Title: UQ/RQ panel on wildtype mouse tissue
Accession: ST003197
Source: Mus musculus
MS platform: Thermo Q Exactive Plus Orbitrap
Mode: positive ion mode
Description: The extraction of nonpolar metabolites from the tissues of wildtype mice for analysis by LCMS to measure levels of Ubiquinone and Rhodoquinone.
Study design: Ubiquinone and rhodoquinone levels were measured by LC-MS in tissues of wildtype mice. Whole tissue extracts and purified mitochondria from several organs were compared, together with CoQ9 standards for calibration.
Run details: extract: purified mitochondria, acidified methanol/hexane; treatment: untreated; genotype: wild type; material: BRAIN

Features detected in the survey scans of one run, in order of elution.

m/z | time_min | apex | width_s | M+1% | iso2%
876.519 | 1.15 | 6.3e4 | 4 | - | -
764.523 | 1.15 | 4.6e4 | 2 | 52 | -
772.581 | 1.15 | 6.3e4 | 30 | - | -
831.474 | 1.15 | 5.3e4 | 2 | - | -
708.503 | 1.16 | 2.7e4 | 5 | - | -
764.502 | 1.16 | 4.4e4 | 2 | - | -
834.260 | 1.16 | 3.3e4 | 4 | - | -
874.489 | 1.16 | 2.7e4 | 2 | - | -
833.246 | 1.16 | 4.5e4 | 30 | - | -
776.794 | 1.17 | 6.2e4 | 34 | - | -
864.525 | 1.17 | 3.3e4 | 4 | - | -
828.530 | 1.17 | 4.4e4 | 7 | - | -
727.548 | 1.18 | 3.9e4 | 26 | - | -
659.511 | 1.18 | 2.8e4 | 6 | - | -
877.500 | 1.18 | 3.2e4 | 4 | - | -
834.236 | 1.18 | 3.1e4 | 8 | - | -
765.510 | 1.18 | 3.0e4 | 2 | - | -
742.546 | 1.19 | 3.1e4 | 24 | - | -
835.619 | 1.19 | 4.1e4 | 29 | - | -
797.582 | 1.19 | 2.8e4 | 5 | - | -
913.566 | 1.19 | 2.7e4 | 1 | - | -
903.594 | 1.19 | 3.6e4 | 5 | - | -
882.468 | 1.20 | 3.4e4 | 6 | - | -
874.474 | 1.20 | 3.1e4 | 1 | - | -
903.572 | 1.21 | 3.2e4 | 2 | - | -
627.367 | 1.21 | 2.9e4 | 2 | - | -
764.502 | 1.21 | 4.8e4 | 3 | - | -
850.479 | 1.21 | 4.3e4 | 19 | - | -
844.484 | 1.21 | 3.1e4 | 3 | - | -
759.560 | 1.21 | 1.2e5 | 5 | - | -
692.527 | 1.21 | 3.4e4 | 9 | - | -
876.516 | 1.21 | 5.8e4 | 3 | - | -
861.535 | 1.21 | 4.4e4 | 15 | - | -
834.260 | 1.21 | 3.0e4 | 3 | - | -
934.532 | 1.21 | 2.8e4 | 9 | - | -
831.472 | 1.22 | 4.6e4 | 3 | - | -
903.594 | 1.22 | 3.2e4 | 2 | - | -
614.483 | 1.22 | 1.2e5 | 6 | - | -
863.570 | 1.23 | 3.9e4 | 20 | - | -
777.268 | 1.23 | 2.8e4 | 2 | - | -
